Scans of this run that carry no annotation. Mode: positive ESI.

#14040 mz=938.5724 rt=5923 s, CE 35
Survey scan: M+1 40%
high [over 20%] at m/z 341.3229; 417.3618; 432.3221; 504.0359; 630.8306; 637.4794; 674.8296; 719.6941; 736.2678; 743.5913; 789.7562; 807.5974; 853.7583; 863.6373; 865.9547; 877.4065; 887.8731; 888.7298; 903.6715; 919.6054; 920.6096.

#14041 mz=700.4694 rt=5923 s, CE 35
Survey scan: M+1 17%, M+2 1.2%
mid [5 to 20%] at m/z 665.3825; 681.5134; 682.4702.
high [over 20%] at m/z 503.4773; 647.5170.

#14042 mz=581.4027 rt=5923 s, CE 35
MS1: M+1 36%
mid [5 to 20%] at m/z 211.1505; 221.1295; 223.0767; 247.1173; 249.2233; 261.1609; 285.0614; 287.2273; 289.2603; 311.3041; 317.3361; 367.3338; 373.1656; 389.7712; 391.4557; 395.4066; 411.3029; 423.4979; 481.4034; 497.2496; 505.4393; 523.4808; 524.4661; 525.5061; 539.5586; 545.4784.
high [over 20%] at m/z 563.4543; 564.5046.

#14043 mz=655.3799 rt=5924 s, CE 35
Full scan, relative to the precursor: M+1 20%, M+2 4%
low [up to 5%] at m/z 384.7133; 539.5324.
mid [5 to 20%] at m/z 491.4757; 563.4012; 611.4600; 613.4933; 623.3995; 627.5385; 636.6296; 637.4568.
high [over 20%] at m/z 549.4667; 597.4227.

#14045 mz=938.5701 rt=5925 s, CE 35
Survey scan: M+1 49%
mid [5 to 20%] at m/z 275.1667; 430.8679; 484.2941; 505.4751; 639.9155; 651.6573; 697.4792; 729.7139; 765.6771; 789.7590; 796.3378; 856.6861; 877.8045; 896.8115.
high [over 20%] at m/z 417.1411; 465.1409; 595.5718; 607.5162; 655.7617; 739.6413; 811.9252; 864.8320; 893.9485; 903.6176; 920.3401; 921.4085.

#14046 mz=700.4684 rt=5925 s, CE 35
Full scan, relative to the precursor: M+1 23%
low [up to 5%] at m/z 309.3058; 681.4279; 682.4832.
mid [5 to 20%] at m/z 485.4993; 665.2078.
high [over 20%] at m/z 503.4141; 647.4003.

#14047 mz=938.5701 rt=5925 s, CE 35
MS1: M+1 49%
mid [5 to 20%] at m/z 431.4219; 682.3947; 701.4560; 706.5397; 739.6307; 823.4941.
high [over 20%] at m/z 432.2790; 686.6835; 893.9517; 903.4908; 904.4709; 921.3854; 922.4689.

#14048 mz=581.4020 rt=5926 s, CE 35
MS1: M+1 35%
mid [5 to 20%] at m/z 195.1915; 209.1768; 221.2173; 235.2420; 247.1545; 273.2007; 299.3242; 335.3856; 357.2962; 365.3943; 395.4238; 414.3615; 423.4495; 449.4383; 463.3754; 479.4828; 481.4948; 489.4097; 505.4126; 521.2750; 522.9147; 523.6129; 524.3947; 539.4753; 540.3167.
high [over 20%] at m/z 413.4688; 563.4655; 564.5095.

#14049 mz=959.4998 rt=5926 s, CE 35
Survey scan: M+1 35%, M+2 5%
low [up to 5%] at m/z 941.6970.
mid [5 to 20%] at m/z 471.2828; 527.2991; 913.9313.
high [over 20%] at m/z 795.5414.

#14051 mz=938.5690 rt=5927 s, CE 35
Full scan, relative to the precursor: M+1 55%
mid [5 to 20%] at m/z 374.2525; 435.0800; 450.0317; 503.6613; 525.1636; 583.6011; 613.6862; 635.1254; 655.2437; 698.9107; 737.6387; 749.6435; 758.8414; 877.1784; 920.9095.
high [over 20%] at m/z 417.3282; 418.2823; 893.8171; 903.4257.

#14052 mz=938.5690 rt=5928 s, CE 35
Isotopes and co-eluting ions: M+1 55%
low [up to 5%] at m/z 436.4700; 880.4587.
mid [5 to 20%] at m/z 574.3226; 661.3980; 687.4533; 721.7679; 759.4573; 851.9030; 885.1605; 886.0810; 889.1382; 894.5203; 895.5583; 920.5208; 921.8372.
high [over 20%] at m/z 903.3505.

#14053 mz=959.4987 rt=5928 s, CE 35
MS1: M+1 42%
low [up to 5%] at m/z 913.4921.
mid [5 to 20%] at m/z 471.2761; 527.3478.
high [over 20%] at m/z 795.5490.

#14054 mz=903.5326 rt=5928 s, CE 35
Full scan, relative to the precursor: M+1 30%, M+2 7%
low [up to 5%] at m/z 570.6218; 587.8768; 607.2769; 697.5566.
mid [5 to 20%] at m/z 461.2431; 565.3920; 614.3165; 661.5128; 703.1596; 721.3611; 739.3555; 741.0850; 758.6373; 767.1333; 813.2444; 857.4266; 858.0822; 886.1089.
high [over 20%] at m/z 471.4531; 557.5277; 575.4799; 635.4980; 885.3618.

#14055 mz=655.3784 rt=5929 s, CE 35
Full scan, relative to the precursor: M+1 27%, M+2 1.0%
low [up to 5%] at m/z 505.5474; 613.4658.
mid [5 to 20%] at m/z 491.3241; 539.4481; 636.6310; 637.4543.
high [over 20%] at m/z 549.4465; 563.4946; 597.4648.

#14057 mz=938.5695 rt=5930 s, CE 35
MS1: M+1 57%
low [up to 5%] at m/z 333.3612; 364.2109; 417.3163; 431.3338; 436.4594; 440.1375; 450.0495; 640.1432; 739.2654; 781.5484; 826.5465; 863.9214; 892.7062; 897.6392; 898.8358; 921.8819.
mid [5 to 20%] at m/z 721.4484; 806.9838; 894.1719; 895.1102; 904.2923; 920.8751.
high [over 20%] at m/z 903.2991.

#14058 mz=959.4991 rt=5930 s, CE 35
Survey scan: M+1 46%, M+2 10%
low [up to 5%] at m/z 913.9973.
mid [5 to 20%] at m/z 471.3092.
high [over 20%] at m/z 527.3197; 795.5329.

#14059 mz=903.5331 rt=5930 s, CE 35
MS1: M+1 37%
low [up to 5%] at m/z 379.3141; 496.5518; 537.4747; 617.2361; 733.5991; 860.9183.
mid [5 to 20%] at m/z 557.5814; 589.4872; 624.4763; 635.3553; 721.8813; 736.1975; 746.7213; 768.5830; 828.6401; 857.8140; 884.5648; 885.5741.
high [over 20%] at m/z 471.4185; 575.5845; 739.3823.

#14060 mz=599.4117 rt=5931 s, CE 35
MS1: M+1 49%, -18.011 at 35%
low [up to 5%] at m/z 173.0688; 209.1412; 262.1636; 301.1562; 364.1676; 415.2398; 432.3414; 433.4489; 490.4316; 500.0957; 564.4845.
mid [5 to 20%] at m/z 221.2778; 365.3919; 378.3585; 542.5560.
high [over 20%] at m/z 582.7067; 583.4032; 584.3615.

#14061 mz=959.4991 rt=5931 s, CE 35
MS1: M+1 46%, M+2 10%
mid [5 to 20%] at m/z 528.2769.
high [over 20%] at m/z 471.3461; 527.3734; 795.4481; 796.4958.

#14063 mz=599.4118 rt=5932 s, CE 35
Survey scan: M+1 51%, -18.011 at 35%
mid [5 to 20%] at m/z 221.2623; 233.1418; 291.2214; 301.2416; 311.2561; 339.3115; 364.3256; 365.3678; 377.4013; 378.4422; 391.2278; 413.7027; 417.4646; 418.3451; 431.5188; 432.5007; 459.4249; 460.4045; 499.5300; 541.5699; 542.5228; 557.6396; 558.4437; 563.7515; 564.5928.
high [over 20%] at m/z 581.4526; 582.4998; 583.4201.

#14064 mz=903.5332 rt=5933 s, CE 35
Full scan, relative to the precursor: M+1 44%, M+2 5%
low [up to 5%] at m/z 430.3206; 486.7418; 669.7379; 731.5572.
mid [5 to 20%] at m/z 324.1419; 375.4379; 388.2991; 435.3174; 442.4779; 452.7749; 453.4351; 537.2242; 557.5026; 574.3475; 625.2291; 635.3553; 647.5738; 703.5551; 704.2994; 799.5391; 809.3566; 823.3403; 866.8101; 885.3173; 885.9644.
high [over 20%] at m/z 471.4167; 575.5093; 739.3190.

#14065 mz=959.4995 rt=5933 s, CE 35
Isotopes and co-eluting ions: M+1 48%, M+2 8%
low [up to 5%] at m/z 914.9045.
mid [5 to 20%] at m/z 528.4346.
high [over 20%] at m/z 471.3079; 527.2873; 795.5486; 796.6172.

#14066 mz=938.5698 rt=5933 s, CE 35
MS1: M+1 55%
mid [5 to 20%] at m/z 419.4690; 437.1738; 590.6901; 603.6570; 611.4600; 629.4834; 631.5995; 655.3870; 681.5200; 735.8583; 785.8726; 893.8588; 895.4932; 921.5026; 923.1236.
high [over 20%] at m/z 309.3303; 601.2039; 687.3309; 726.4891; 879.9380; 904.2280; 904.8390; 922.5019.

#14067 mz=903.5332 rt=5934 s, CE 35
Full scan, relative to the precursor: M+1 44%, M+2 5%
low [up to 5%] at m/z 539.6336; 553.1088; 711.6771; 733.5703; 789.6006; 859.6165; 887.2085.
mid [5 to 20%] at m/z 305.2729; 453.8336; 558.3140; 625.3768; 635.5910; 636.3307; 703.5919; 721.3358; 739.4610; 740.3311; 885.0684; 886.3453.
high [over 20%] at m/z 471.4238; 472.4238; 557.4184; 575.5274; 576.5762.

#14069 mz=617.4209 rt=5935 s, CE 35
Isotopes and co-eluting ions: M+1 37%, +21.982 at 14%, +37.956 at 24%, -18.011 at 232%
low [up to 5%] at m/z 210.2495; 216.2206; 254.8797; 327.6749; 348.4175; 445.7930; 451.2527; 475.4915; 481.5706; 521.6483; 524.0453.
mid [5 to 20%] at m/z 233.0558; 288.7454; 299.2241; 335.1007; 391.2943; 430.3603; 431.2583; 523.3480; 525.3212; 557.1863; 575.3879; 581.3574; 600.3196.
high [over 20%] at m/z 558.5838; 559.6433; 598.4622; 599.4912.

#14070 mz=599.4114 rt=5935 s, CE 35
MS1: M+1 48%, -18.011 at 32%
mid [5 to 20%] at m/z 209.1305; 221.2375; 233.0831; 249.1538; 261.1688; 273.1731; 301.3558; 365.3718; 375.4118; 377.3871; 378.3364; 391.4530; 392.3734; 417.3777; 418.4035; 431.3586; 500.5630; 524.5038; 540.9547; 541.5698; 542.4841; 557.4606; 558.4636; 563.3876.
high [over 20%] at m/z 415.4227; 581.4910; 582.6956; 583.4271.

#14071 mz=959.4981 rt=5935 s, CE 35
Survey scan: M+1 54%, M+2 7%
low [up to 5%] at m/z 472.3310.
mid [5 to 20%] at m/z 471.2338; 528.3732.
high [over 20%] at m/z 527.3538; 795.4822; 796.5428.

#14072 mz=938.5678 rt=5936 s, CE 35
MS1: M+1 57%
mid [5 to 20%] at m/z 324.9340; 373.3593; 478.2477; 588.7603; 633.4447; 683.7088; 687.4348; 787.7427; 805.8204; 850.6707; 894.5522; 922.4050.
high [over 20%] at m/z 800.2535; 893.6335; 904.3327; 921.1018.

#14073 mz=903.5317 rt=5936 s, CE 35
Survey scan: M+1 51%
low [up to 5%] at m/z 465.7073; 498.5042; 579.7162; 636.5507; 667.2098; 705.2629; 722.5491; 740.7791; 789.7396; 831.1680; 861.5261; 872.6888.
mid [5 to 20%] at m/z 323.1939; 453.3802; 454.4964; 558.4893; 703.7566; 721.6343; 739.8388; 857.9428; 868.7578; 886.9509.
high [over 20%] at m/z 471.4477; 472.5472; 557.6346; 575.5316; 576.4388; 885.8544.

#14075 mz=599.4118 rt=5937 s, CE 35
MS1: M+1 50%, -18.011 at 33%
mid [5 to 20%] at m/z 209.1708; 221.2097; 233.2274; 235.2444; 247.2579; 249.2449; 299.3619; 311.2789; 365.4388; 383.3159; 391.3611; 399.3926; 413.3419; 417.3915; 459.2913; 481.4454; 493.2694; 497.4587; 499.4785; 507.5053; 523.5455; 557.4938; 580.7595.
high [over 20%] at m/z 377.3402; 431.3547; 541.5262; 563.5093; 581.5031.

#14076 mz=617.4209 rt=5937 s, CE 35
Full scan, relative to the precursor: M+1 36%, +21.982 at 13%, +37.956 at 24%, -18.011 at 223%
low [up to 5%] at m/z 289.2257; 375.2637; 389.4067; 408.2595; 541.5847.
mid [5 to 20%] at m/z 247.0149; 274.3446; 308.9327; 352.3324; 364.2148; 365.2509; 373.4014; 429.4565; 430.4351; 431.3450; 433.5041; 448.3751; 507.4557; 514.3373; 525.5287; 557.5158; 571.4005; 580.6698; 581.6694.
high [over 20%] at m/z 558.4526; 559.4761; 598.4429; 599.5898.

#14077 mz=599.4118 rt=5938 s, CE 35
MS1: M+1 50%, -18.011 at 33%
mid [5 to 20%] at m/z 209.2001; 221.0744; 233.2158; 273.1673; 287.2594; 301.3123; 311.2170; 335.2755; 365.3622; 378.3984; 391.4138; 415.3280; 417.4948; 418.4120; 431.4583; 432.4255; 458.9761; 479.4149; 507.5179; 541.5351; 557.6503; 558.5760; 564.4919.
high [over 20%] at m/z 377.4367; 542.4816; 581.4108; 582.7374; 583.5197.

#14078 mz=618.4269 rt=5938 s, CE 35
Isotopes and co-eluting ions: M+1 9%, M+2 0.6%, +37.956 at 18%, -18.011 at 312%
low [up to 5%] at m/z 396.3425; 429.1716; 439.6835.
mid [5 to 20%] at m/z 267.2132; 300.3688; 307.2856; 323.8997; 352.0494; 444.4714; 445.7910; 512.5047; 535.6940; 549.3432; 556.8709; 560.7296; 568.5230; 569.2128; 573.2114; 577.0496; 582.3593; 597.7079.
high [over 20%] at m/z 431.4594; 599.5446; 600.5667.

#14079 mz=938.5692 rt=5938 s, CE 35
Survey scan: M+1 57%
mid [5 to 20%] at m/z 356.0933; 447.4194; 543.3997; 577.5355; 614.7737; 683.5313; 685.6110; 704.6660; 730.6198; 740.4710; 800.8336; 852.7913; 920.9174; 922.5245; 923.3188.
high [over 20%] at m/z 661.8832; 904.4600; 905.4890.

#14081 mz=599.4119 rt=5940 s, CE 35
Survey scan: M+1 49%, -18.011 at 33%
mid [5 to 20%] at m/z 209.1741; 221.2245; 233.1505; 247.2711; 249.2397; 261.2036; 273.2190; 275.2069; 285.3252; 299.3300; 355.3395; 365.3444; 379.4156; 383.4489; 391.4462; 401.3240; 413.4860; 417.4711; 459.4498; 499.5411; 507.3643; 523.5395; 557.4946.
high [over 20%] at m/z 377.2900; 431.5093; 541.5142; 563.5373; 581.3806.

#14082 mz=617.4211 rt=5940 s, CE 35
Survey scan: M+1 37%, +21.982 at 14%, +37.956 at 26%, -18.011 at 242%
low [up to 5%] at m/z 183.1001; 219.1797; 221.1522; 260.9653; 273.2453; 301.1670; 324.3345; 365.7434; 377.3997; 488.4460; 498.4182; 513.4581; 516.4465; 539.4993; 543.5929.
mid [5 to 20%] at m/z 444.4976; 448.2819; 507.5322; 557.3625; 559.6940; 561.4285; 581.4358.
high [over 20%] at m/z 558.4892; 598.4878; 599.4988.

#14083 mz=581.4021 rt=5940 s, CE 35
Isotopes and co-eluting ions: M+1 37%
low [up to 5%] at m/z 195.0587; 221.1899; 249.2226; 399.2889; 545.1757.
mid [5 to 20%] at m/z 223.2303; 247.2599; 273.1952; 287.2582; 299.2509; 311.3008; 313.2224; 339.2318; 359.3186; 363.2913; 373.3553; 383.3149; 395.4207; 423.4838; 463.3378; 481.4667; 497.5813; 505.5231; 523.4338; 525.3773; 539.5400.
high [over 20%] at m/z 413.4211; 563.4521.

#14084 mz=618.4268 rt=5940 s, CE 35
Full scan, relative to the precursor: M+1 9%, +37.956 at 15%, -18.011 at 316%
low [up to 5%] at m/z 226.0099; 228.9107; 235.2611; 259.2913; 363.4404; 401.3936; 408.4322; 431.4832; 432.4184; 524.2866; 525.3118; 548.5842; 550.2735; 559.4561; 574.9844; 582.2828; 583.8467; 587.5731.
mid [5 to 20%] at m/z 294.0689; 340.2279; 343.4240; 447.6894; 465.6605; 494.3849; 526.3766; 560.5512.
high [over 20%] at m/z 599.5576; 600.4724.

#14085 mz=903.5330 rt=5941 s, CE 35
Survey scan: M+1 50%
low [up to 5%] at m/z 325.2515; 413.4485; 539.7703; 566.8500; 596.1011; 607.4769; 648.1866; 690.6511; 750.9999; 757.7986; 803.8594; 858.9415.
mid [5 to 20%] at m/z 323.3596; 453.2681; 540.5574; 558.5386; 635.4555; 636.3810; 704.5374; 721.3220; 885.5819.
high [over 20%] at m/z 471.4045; 472.4486; 557.5846; 575.5446; 576.5468; 739.3228; 886.5955.

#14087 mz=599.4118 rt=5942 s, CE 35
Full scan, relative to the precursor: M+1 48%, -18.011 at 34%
mid [5 to 20%] at m/z 209.1734; 221.2246; 223.2194; 233.1939; 249.2242; 273.2862; 275.2508; 285.2180; 289.2139; 291.2747; 299.3350; 365.3740; 379.4178; 383.3861; 391.3243; 413.4235; 417.4523; 459.4423; 499.3979; 507.3518; 523.5000; 557.5576; 563.4055; 580.5185.
high [over 20%] at m/z 377.4565; 431.3456; 541.4412; 581.4653.

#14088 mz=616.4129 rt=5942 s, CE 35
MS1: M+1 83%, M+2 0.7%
low [up to 5%] at m/z 207.1235; 221.1279; 233.2167; 261.2214; 285.1414; 298.0383; 299.3082; 321.3762; 427.4685; 540.4091; 579.5746.
mid [5 to 20%] at m/z 262.1311; 311.2195; 430.3889.
high [over 20%] at m/z 429.3984; 557.4462; 558.5617; 597.4882; 598.4568.

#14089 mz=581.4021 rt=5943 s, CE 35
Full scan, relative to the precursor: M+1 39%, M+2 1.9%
low [up to 5%] at m/z 263.2449; 273.1159; 427.2433; 441.3499.
mid [5 to 20%] at m/z 223.1786; 233.1903; 247.2421; 299.2322; 311.1593; 313.3586; 325.2048; 357.2527; 363.2527; 373.3600; 383.2980; 407.3425; 425.3730; 479.3113; 481.5654; 487.5616; 505.3908; 521.5423; 523.5342; 525.3701; 539.5606; 562.8098.
high [over 20%] at m/z 413.3243; 563.4877.

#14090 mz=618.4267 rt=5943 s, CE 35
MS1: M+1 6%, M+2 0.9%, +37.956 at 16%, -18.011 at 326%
mid [5 to 20%] at m/z 221.0987; 232.1556; 235.1107; 276.2358; 277.1410; 309.2415; 337.4083; 364.2521; 368.4544; 381.2421; 413.1130; 419.2343; 440.9636; 448.3888; 474.4023; 493.3906; 537.2252; 557.5812; 559.6435; 561.5406; 575.5859; 582.2228; 599.4986.
high [over 20%] at m/z 273.2853; 432.2504; 560.4367; 581.5309; 600.3746.

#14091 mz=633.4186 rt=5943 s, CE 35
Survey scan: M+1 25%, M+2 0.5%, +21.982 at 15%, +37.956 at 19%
low [up to 5%] at m/z 615.9315.
mid [5 to 20%] at m/z 201.2134; 220.1866; 271.2525; 273.3294; 275.2416; 291.0939; 292.3285; 313.1617; 321.2070; 364.3127; 404.2534; 457.4565; 463.3231; 464.3193; 473.5229; 477.6686; 489.4880; 513.2388; 531.6202; 587.6155; 598.3660; 605.4587; 609.3607.
high [over 20%] at m/z 615.1759.

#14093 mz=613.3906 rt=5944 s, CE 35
low [up to 5%] at m/z 247.2201; 285.3080; 287.0830; 299.2429; 363.3166; 377.3826; 389.3929; 445.3619; 447.2595; 497.4910; 523.3757; 539.5592; 579.5259.
mid [5 to 20%] at m/z 221.1035; 261.2480; 429.4144; 557.5173.
high [over 20%] at m/z 597.4410.

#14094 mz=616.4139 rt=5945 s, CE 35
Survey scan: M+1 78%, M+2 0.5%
low [up to 5%] at m/z 209.1048; 273.1767; 311.3217; 323.3078; 363.3633; 364.2046; 378.4501; 390.3301; 420.3589; 428.7549; 478.2924; 497.5146; 523.6137; 579.8696.
mid [5 to 20%] at m/z 233.0746; 261.2125; 275.3073; 299.3012; 313.3004; 389.3618; 429.4218; 430.4718; 445.2526.
high [over 20%] at m/z 557.5238; 558.5546; 597.4799; 598.4653.

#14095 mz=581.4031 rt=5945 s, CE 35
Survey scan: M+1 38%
low [up to 5%] at m/z 209.1983; 211.1727; 251.2762; 297.3327; 301.3184; 335.4113; 377.3844; 389.3228.
mid [5 to 20%] at m/z 223.1046; 247.1392; 269.2374; 273.2483; 299.2925; 311.3119; 373.2559; 395.4145; 411.4914; 479.4509; 481.5490; 487.5053; 489.2939; 505.4237; 521.5661; 523.5356; 539.5856; 545.5491.
high [over 20%] at m/z 413.4433; 563.5049.

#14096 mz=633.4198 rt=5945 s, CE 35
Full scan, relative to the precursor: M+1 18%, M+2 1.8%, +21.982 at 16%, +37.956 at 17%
mid [5 to 20%] at m/z 362.3063; 369.0236; 436.4586; 453.3678; 475.3569; 534.1127; 555.9050.
high [over 20%] at m/z 207.1284; 236.2914; 263.1519; 321.1905; 403.1238; 446.3340; 458.2671; 461.1283; 479.1599; 495.7432; 515.6777; 541.3577; 548.4335; 559.3657; 572.0861; 579.5545; 586.3654; 597.4252; 614.6924; 615.6011.

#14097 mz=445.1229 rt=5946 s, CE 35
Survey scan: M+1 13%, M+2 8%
low [up to 5%] at m/z 192.0011; 193.0707; 266.0119; 267.1850; 363.1588.
mid [5 to 20%] at m/z 191.1418; 341.1553; 371.7398; 389.3010.
high [over 20%] at m/z 429.0619.

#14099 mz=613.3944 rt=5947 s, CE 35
low [up to 5%] at m/z 221.1591; 247.2456; 285.2590; 287.3166; 389.3360; 445.5063; 497.4937; 509.4785; 513.4529; 523.2169; 539.5038.
mid [5 to 20%] at m/z 261.1942; 377.2383; 447.4954; 596.9009.
high [over 20%] at m/z 429.4404; 557.5402; 597.5655.

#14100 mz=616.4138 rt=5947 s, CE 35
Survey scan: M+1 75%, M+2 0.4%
low [up to 5%] at m/z 233.1724; 248.2366; 311.3057; 339.3266; 364.4386; 369.4216; 371.3442; 372.3646; 379.4139; 381.4360; 427.5106; 446.7758; 498.5828.
mid [5 to 20%] at m/z 221.0845; 247.2690; 261.2225; 273.2461; 287.2559; 299.2925; 377.4595; 430.4242; 579.4621; 580.4291.
high [over 20%] at m/z 429.4146; 557.5006; 558.5508; 597.5000; 598.5486.

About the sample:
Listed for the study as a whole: Petroselinum crispum, blank sample
Mass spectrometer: LTQ-FT (Thermo Fisher Scientific)
This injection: organism: Petroselinum crispum; treatment: cultivation shelf grown; tissue: shoot
Data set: LC-MS analysis of parsley
